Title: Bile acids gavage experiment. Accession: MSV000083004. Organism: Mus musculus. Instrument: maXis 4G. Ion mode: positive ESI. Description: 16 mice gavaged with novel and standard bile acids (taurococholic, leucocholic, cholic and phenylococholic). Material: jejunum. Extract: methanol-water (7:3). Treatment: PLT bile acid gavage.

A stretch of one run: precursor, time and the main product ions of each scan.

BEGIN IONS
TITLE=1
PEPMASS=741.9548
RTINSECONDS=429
740.3896 3
651.2570 1
643.2954 2
600.2346 3
582.2203 2
520.2648 1
505.3124 3
504.2976 14
484.3239 8
483.3268 28
482.3213 100
482.2281 1
478.3466 1
466.3403 1
465.3155 6
464.3116 20
443.2451 2
424.3593 1
422.2577 2
421.2706 9
419.7869 1
419.1862 1
413.2311 1
386.2148 1
349.2358 1
343.3074 4
342.3079 16
341.3043 55
341.2552 2
327.1478 1
310.3098 6
267.2721 1
241.1318 1
216.0634 8
198.0547 3
155.0098 4
END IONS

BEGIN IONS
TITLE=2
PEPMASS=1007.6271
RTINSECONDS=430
546.3530 1
527.3039 2
526.3745 5
526.2930 8
525.3699 17
524.3676 58
522.3540 1
508.3043 2
505.3117 1
504.3034 4
484.3295 4
483.3234 27
482.3204 100
465.3159 5
464.3108 17
421.2678 5
343.3126 1
342.3060 8
341.3026 31
310.3143 1
216.0614 1
198.0537 1
184.0733 14
END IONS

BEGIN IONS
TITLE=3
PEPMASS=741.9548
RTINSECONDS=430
698.2855 2
643.2702 4
525.3832 2
524.3486 2
506.3324 2
504.3060 15
504.2643 2
484.3318 5
483.3257 21
482.3223 100
465.3149 4
464.3117 24
461.2506 3
458.2736 2
441.3336 2
425.2101 2
421.2672 11
395.2839 6
375.2498 2
363.2052 2
343.3091 2
342.3107 18
341.4102 2
341.3016 66
319.9782 2
310.3100 3
223.1339 2
216.0660 6
211.1314 2
211.1006 2
182.0858 2
173.0186 2
157.1008 4
155.0088 3
129.1021 4
104.1095 2
END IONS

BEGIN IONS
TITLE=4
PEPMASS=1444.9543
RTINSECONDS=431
965.6571 2
964.6390 6
964.5746 1
963.6423 12
546.3466 2
525.3716 2
524.3654 4
504.3141 1
484.3202 3
483.3226 18
483.2643 1
482.3197 100
482.2372 1
464.3110 4
341.2999 1
216.0668 1
END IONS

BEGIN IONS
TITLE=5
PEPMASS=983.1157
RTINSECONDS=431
980.8934 1
940.5593 1
648.3105 1
547.3555 1
546.3487 9
527.2900 2
524.3699 5
524.3054 1
518.3199 1
506.3030 4
505.3069 16
505.2522 2
504.3044 100
498.3334 1
497.3363 2
496.3350 3
484.3708 1
483.3259 7
482.3220 37
464.3167 4
461.2676 1
431.4006 1
342.3008 1
341.2998 4
272.0933 1
258.1526 1
216.0629 2
184.0766 1
END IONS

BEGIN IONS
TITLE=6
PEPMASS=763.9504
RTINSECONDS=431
761.5965 3
760.5650 7
565.2464 3
548.3021 6
546.3499 17
526.3964 3
526.2787 4
525.3754 21
524.3685 100
524.3151 8
523.9130 2
523.3210 3
520.2552 4
518.3218 3
506.3419 2
505.3109 4
504.3131 13
504.2367 2
487.2683 2
483.3357 7
482.3229 54
464.3120 13
461.2701 5
438.2177 4
421.2834 4
395.2812 4
393.0675 3
354.2606 3
342.3077 8
341.3090 37
341.2692 2
267.2984 2
185.0749 4
184.0735 46
104.1403 2
104.1068 4
END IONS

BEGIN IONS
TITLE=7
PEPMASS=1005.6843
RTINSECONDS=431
546.3514 1
526.3749 5
525.3714 26
524.3690 100
506.3600 2
483.3236 3
482.3220 12
464.3099 2
341.3035 5
184.0742 5
104.1107 3
END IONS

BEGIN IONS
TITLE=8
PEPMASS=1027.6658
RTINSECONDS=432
549.3664 1
549.2902 1
548.3527 7
548.2977 7
547.3546 30
546.3521 100
525.3712 9
524.3705 25
505.3038 2
504.3036 6
487.2781 5
461.2545 1
184.0736 6
104.1110 11
END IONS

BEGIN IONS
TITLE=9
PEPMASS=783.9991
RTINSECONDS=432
548.3654 1
547.3608 6
546.3539 22
543.3367 1
527.3818 1
526.3784 8
526.3377 2
526.2885 2
525.3710 29
524.3702 100
524.2614 1
518.3192 1
518.2778 1
506.3565 3
488.2937 1
487.2780 3
482.3219 2
184.0746 18
105.1145 2
104.1103 19
END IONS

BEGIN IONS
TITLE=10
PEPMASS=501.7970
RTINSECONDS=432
487.2660 2
465.2836 2
464.2774 2
462.2617 13
461.2639 100
461.1384 2
460.2214 2
444.2520 3
443.2499 12
363.2864 3
349.0623 2
342.3034 2
342.2757 2
341.3042 11
313.2933 2
285.2479 2
281.1071 2
200.0328 2
195.0022 8
184.0763 3
164.0101 7
145.9978 2
142.1243 2
120.9717 3
END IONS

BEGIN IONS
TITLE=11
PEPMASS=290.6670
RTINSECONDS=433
285.0296 5
255.9981 6
246.9866 6
228.9781 35
216.9807 14
215.9555 6
214.9395 8
213.9521 8
198.9715 16
192.9604 8
190.0464 5
188.9259 12
185.9482 8
184.0757 100
176.0362 6
172.9473 5
172.0262 7
167.0307 6
149.0147 23
136.9342 6
131.0041 8
124.9991 7
114.9889 8
104.1127 19
87.1036 9
END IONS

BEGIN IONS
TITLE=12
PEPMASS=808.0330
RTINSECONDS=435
806.0302 3
805.5222 4
805.0245 5
549.3669 1
548.3547 4
547.3547 24
546.3502 100
544.3419 2
543.8425 1
543.3406 1
538.3715 2
526.3639 3
525.3787 17
524.3700 49
506.3594 4
488.2806 1
487.2839 6
184.0736 3
105.1146 3
104.1106 43
END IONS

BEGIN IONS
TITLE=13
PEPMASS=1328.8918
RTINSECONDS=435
1071.7031 3
1070.7369 5
1069.7255 5
1048.7438 8
1048.2004 4
803.5588 4
546.3411 17
526.3619 12
525.3748 39
524.3695 100
524.3071 5
506.3551 4
482.3420 5
105.1146 7
104.1117 32
END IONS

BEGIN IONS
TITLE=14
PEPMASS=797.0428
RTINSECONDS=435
793.5001 2
716.3192 3
548.3622 3
547.3548 31
546.3521 77
546.2507 3
539.3886 2
526.3743 7
525.3704 26
525.3254 2
524.3674 100
524.2785 2
524.2374 2
520.3436 2
518.3210 3
506.3520 2
504.2994 2
487.2775 13
482.3249 3
481.2359 2
464.3154 2
342.3100 2
262.1476 2
259.1088 2
184.0748 17
134.0858 2
105.1124 2
104.1109 20
86.0941 2
END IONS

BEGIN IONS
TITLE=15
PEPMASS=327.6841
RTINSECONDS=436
326.0298 6
323.2303 7
283.1755 5
282.9940 5
271.0031 5
258.0422 10
256.0027 5
254.9918 8
246.9877 20
244.0113 8
240.0978 13
228.9765 12
222.0256 5
217.9844 11
216.9771 18
210.9694 10
192.9572 8
190.9625 20
185.0749 8
185.0490 5
184.0746 100
172.9507 5
167.0473 6
167.0234 14
152.0818 5
149.0140 9
136.9289 8
133.1036 7
131.0004 7
125.0011 14
123.0492 10
104.1100 33
95.0908 8
93.0772 6
87.0893 6
86.1023 5
END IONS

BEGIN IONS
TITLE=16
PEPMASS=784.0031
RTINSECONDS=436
736.2908 4
548.3559 4
547.3615 9
546.3497 27
543.8414 5
525.3713 32
524.3691 100
506.3594 4
482.3186 10
469.3357 6
364.2145 5
341.2986 4
313.1975 4
311.1931 4
289.1359 4
289.0210 4
216.0679 4
185.0728 7
184.0744 76
115.1127 4
106.0546 4
104.1098 30
END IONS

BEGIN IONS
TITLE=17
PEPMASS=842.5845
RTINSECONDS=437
548.3597 4
548.2833 5
548.2108 1
547.3548 32
546.3503 100
524.3701 5
488.2802 7
487.2765 32
487.1940 1
461.2577 1
341.2997 3
184.0750 3
164.9944 1
105.1132 1
104.1111 24
86.1033 1
END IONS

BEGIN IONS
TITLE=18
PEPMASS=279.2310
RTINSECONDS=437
261.2172 5
259.9469 5
217.9893 10
216.9785 30
210.9707 6
209.0972 5
208.9750 8
199.9745 6
198.9680 12
195.9486 5
190.9630 100
184.0698 17
180.9564 6
172.9555 25
167.0280 10
162.9480 6
154.9436 27
153.1309 6
149.0303 10
136.9376 44
131.0052 11
124.9991 9
118.9243 25
118.9036 5
117.0710 5
112.9936 9
104.1113 35
95.0945 7
95.0815 7
91.0582 8
86.1007 5
END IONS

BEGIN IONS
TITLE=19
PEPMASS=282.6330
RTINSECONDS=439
281.0268 5
264.9950 5
247.9838 11
246.9909 21
228.9771 44
224.1019 5
223.9627 5
218.9773 5
216.9806 51
210.9698 21
208.9690 8
198.9693 14
192.9644 8
190.9638 100
185.0827 8
184.0755 91
182.9594 5
180.9572 4
172.9545 52
167.0233 10
162.9501 7
153.1298 5
149.0195 6
136.9333 50
131.0026 17
124.9850 5
118.9242 8
112.9937 14
109.1099 6
106.1196 5
105.1161 6
104.1099 21
88.0453 5
86.1032 5
82.9829 5
72.0150 5
END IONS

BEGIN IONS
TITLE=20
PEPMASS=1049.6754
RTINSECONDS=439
1047.7441 4
628.4774 1
572.3613 1
570.2738 3
548.2919 2
547.3549 2
546.3528 5
527.3130 7
526.3802 4
526.3123 32
525.3713 27
524.3696 100
509.2998 2
508.3019 6
507.3655 1
506.3543 4
482.3184 1
469.3500 1
422.2761 1
421.2665 8
354.2908 3
342.3082 5
341.3052 17
260.0542 2
184.0745 6
106.0533 5
104.1114 8
88.0433 1
END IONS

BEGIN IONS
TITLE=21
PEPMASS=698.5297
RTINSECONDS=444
376.2520 4
375.2491 20
348.2742 3
347.2734 21
346.2699 100
END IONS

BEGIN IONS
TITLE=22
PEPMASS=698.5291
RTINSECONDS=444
376.2524 5
375.2490 21
372.7424 1
372.2418 3
348.2784 2
347.2730 20
346.2700 100
196.1112 1
END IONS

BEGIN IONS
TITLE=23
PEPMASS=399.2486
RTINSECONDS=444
335.1911 5
311.2157 4
271.0792 5
240.0524 4
239.2341 8
201.1832 4
185.0104 5
145.1081 4
144.1038 24
144.0662 5
130.0881 5
127.9962 4
117.0752 8
113.1016 4
95.0914 8
93.0747 5
91.0543 4
85.0338 100
END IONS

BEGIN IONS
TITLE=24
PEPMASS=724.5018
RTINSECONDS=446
548.8694 1
548.3726 1
376.2513 13
375.2483 100
373.2432 3
372.7421 10
372.2407 21
END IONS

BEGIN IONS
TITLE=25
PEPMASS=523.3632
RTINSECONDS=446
507.3598 1
506.3558 8
421.2691 10
391.2127 2
373.2404 2
372.7419 4
372.2394 10
354.2986 8
347.7322 3
347.2319 11
342.3055 5
341.3023 82
335.2583 2
335.1844 4
318.1815 1
317.1747 4
267.2658 4
261.2182 2
260.0517 3
258.1094 4
242.0400 1
205.1212 1
196.1132 7
185.0768 6
184.0738 100
173.0221 5
167.0249 2
155.0115 12
149.0145 2
123.1197 1
121.1035 1
106.0541 3
105.1148 1
104.1107 29
95.0904 1
88.0459 3
END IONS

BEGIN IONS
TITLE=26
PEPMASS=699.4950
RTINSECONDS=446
377.2612 1
376.2519 7
375.2483 28
373.2466 1
372.7443 8
372.2398 16
348.2764 3
348.2212 1
347.7339 2
347.2737 21
347.2244 6
346.2698 100
END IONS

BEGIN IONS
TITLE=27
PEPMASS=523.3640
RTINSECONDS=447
508.2977 1
507.3629 2
506.3563 6
421.2683 10
372.7457 1
372.2377 3
354.2972 10
347.2319 4
342.3057 7
341.3024 100
335.1886 3
317.1783 1
267.2677 4
260.0523 3
258.1090 3
242.0422 1
196.1118 3
185.0777 4
184.0737 99
173.0225 5
155.0129 12
125.0004 1
109.1054 1
106.0539 3
105.1149 1
104.1112 28
98.9882 1
88.0453 1
END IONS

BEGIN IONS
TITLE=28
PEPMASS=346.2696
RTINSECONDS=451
333.1274 6
331.1916 5
330.2080 7
329.1971 65
312.1859 13
311.1877 100
294.1821 14
293.1754 19
281.1805 6
240.2692 8
237.2215 8
223.0504 21
185.0366 7
167.0222 51
155.1537 5
153.0625 5
149.1361 6
149.0157 25
148.0110 5
141.0268 8
139.1143 6
135.1184 13
131.0039 29
122.1084 5
121.1043 17
112.9919 7
112.0322 9
109.1040 9
107.0886 11
100.0273 5
99.0273 5
98.9822 5
97.1054 11
95.0882 10
93.0758 15
83.0905 7
END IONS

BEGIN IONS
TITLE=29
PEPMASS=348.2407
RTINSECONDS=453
346.2685 26
331.1994 5
330.2004 8
329.1978 84
312.2623 6
312.1909 10
311.2579 22
311.1858 100
293.1805 22
242.0630 6
238.2277 6
237.2213 39
227.0385 7
223.0485 69
220.2129 6
219.2109 17
199.1184 6
167.0225 19
159.1145 5
151.0958 5
149.1330 19
149.0132 26
139.1180 7
137.1274 8
135.1188 29
131.0073 13
122.1091 8
121.1046 15
112.0343 21
112.0183 5
111.1215 7
111.0888 5
109.1044 5
107.0874 11
97.1045 11
95.0901 6
END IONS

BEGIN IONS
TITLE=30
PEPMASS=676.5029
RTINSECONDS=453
376.2451 1
375.2473 5
352.2511 13
351.2488 100
347.2747 3
346.2717 13
END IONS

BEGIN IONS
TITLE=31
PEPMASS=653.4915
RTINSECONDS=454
651.4132 4
637.8299 3
488.2131 4
460.2305 4
452.2334 3
396.2490 3
375.2473 4
353.2583 7
352.2501 17
351.2485 100
347.2319 3
343.1760 4
333.2412 5
329.2005 5
327.2375 6
326.2308 5
325.2330 71
323.1509 9
311.1407 4
304.2225 4
295.9775 3
267.1150 4
265.1142 5
261.2138 3
251.1370 4
251.1145 3
240.1050 3
195.1514 3
189.0451 3
181.0500 4
159.1239 4
107.0899 5
END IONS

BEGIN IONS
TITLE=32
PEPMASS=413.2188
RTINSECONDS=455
330.2052 13
329.2009 60
327.1979 7
325.1429 5
312.1969 15
311.1863 100
295.1912 9
293.1794 28
293.1490 6
275.0216 5
223.0799 6
195.1150 6
173.0538 7
167.0256 5
165.0142 6
157.1080 6
149.0125 5
145.0530 6
143.0016 6
131.0024 6
124.0436 5
115.0609 8
112.9934 9
105.0352 5
98.9816 5
END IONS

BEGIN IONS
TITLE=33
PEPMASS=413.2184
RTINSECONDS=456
359.2409 3
355.2046 2
334.2008 2
330.2063 9
329.1966 71
313.1990 3
312.1974 18
311.1895 100
294.1780 5
293.1775 28
273.1328 3
230.1210 2
223.0932 3
219.0008 2
163.1435 2
149.0183 3
142.9878 2
140.9916 3
119.0883 2
105.0736 3
100.9793 2
95.0834 2
79.0640 2
END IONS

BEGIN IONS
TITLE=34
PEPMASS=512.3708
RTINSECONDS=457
386.2256 1
385.2233 9
368.7518 3
368.2164 2
367.2124 12
350.2391 2
349.7456 2
349.2449 12
348.7409 41
348.2393 100
342.3072 1
341.3012 5
330.2015 5
329.1967 16
312.2583 2
312.1882 3
311.2554 10
311.1877 21
293.1775 2
239.1395 2
238.2259 1
237.2195 4
230.1343 37
223.0484 8
219.2094 2
193.1173 5
167.0265 2
163.1503 2
149.1385 2
149.0163 2
135.1208 1
121.1059 2
111.1215 1
109.1045 2
97.1050 1
95.0892 1
END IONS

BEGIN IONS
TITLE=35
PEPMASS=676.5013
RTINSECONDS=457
512.3708 2
352.2519 11
351.2483 100
349.2401 4
348.7426 10
348.2407 24
END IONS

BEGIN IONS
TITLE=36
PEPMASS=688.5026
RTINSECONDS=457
388.1877 11
387.1890 24
386.1838 19
385.1834 52
384.1892 19
383.1867 21
363.2453 21
361.2396 11
361.1746 8
360.7485 9
360.2411 36
358.2930 6
358.2261 12
357.7253 9
357.2409 8
354.2614 6
348.7391 17
348.2425 15
330.2674 10
329.2661 19
327.1570 23
312.2558 18
311.2589 48
259.0435 8
255.2264 14
241.0173 7
239.1221 6
238.2249 15
237.2207 100
220.2130 6
219.2121 20
214.0726 8
196.0665 7
164.1551 6
135.1201 8
97.0701 7
END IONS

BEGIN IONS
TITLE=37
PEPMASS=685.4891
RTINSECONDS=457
388.1868 6
387.1812 11
386.1919 9
385.1867 33
384.1843 6
383.1841 41
382.1903 4
381.1969 3
360.7394 5
360.2415 9
357.7274 4
357.2268 6
355.2552 6
355.1341 3
354.2566 36
353.2542 87
352.2520 100
351.2476 51
351.2021 3
330.2670 3
329.2661 12
328.1723 3
327.1599 8
312.2599 4
311.2567 31
309.1519 3
255.2325 5
239.2296 3
238.2239 9
237.2195 37
219.2126 18
163.1485 3
137.1330 4
135.1206 7
123.1205 4
95.0891 3
END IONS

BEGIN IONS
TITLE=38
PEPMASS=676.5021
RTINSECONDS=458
512.8721 1
512.3708 2
352.2516 10
351.2482 100
349.2422 3
348.7419 9
348.2404 20
346.2703 1
END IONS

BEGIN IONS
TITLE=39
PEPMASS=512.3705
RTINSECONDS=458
385.2235 9
368.7567 2
368.2142 3
367.2133 14
350.2427 1
349.7418 3
349.2421 11
348.7434 42
348.2408 100
342.3075 2
341.3018 8
330.2016 4
329.2003 15
327.2863 1
313.1930 1
312.2578 2
312.1903 4
311.2535 11
311.1860 25
293.1805 3
239.1346 1
237.2190 4
231.1367 1
230.1355 18
223.0488 8
219.2125 4
193.1180 8
184.1137 1
167.0231 2
149.1369 1
135.1187 1
123.1189 2
121.1029 3
111.1203 2
109.1050 2
109.0914 1
END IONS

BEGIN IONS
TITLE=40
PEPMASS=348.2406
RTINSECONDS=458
348.2396 3
346.2681 5
330.2030 9
329.1976 79
312.2618 10
312.1922 16
311.2568 28
311.1872 100
294.1864 4
293.1778 22
238.2225 12
237.2210 49
230.1337 3
224.0524 4
223.0481 36
220.2156 6
219.2114 25
167.0228 18
163.1500 7
149.1328 17
149.0133 21
137.1359 8
135.1188 25
132.0060 4
131.0047 17
123.1211 6
121.1054 17
112.0326 4
111.1194 5
109.1050 11
107.0899 10
96.0931 3
95.0909 8
91.0585 3
81.0749 5
77.0462 3
END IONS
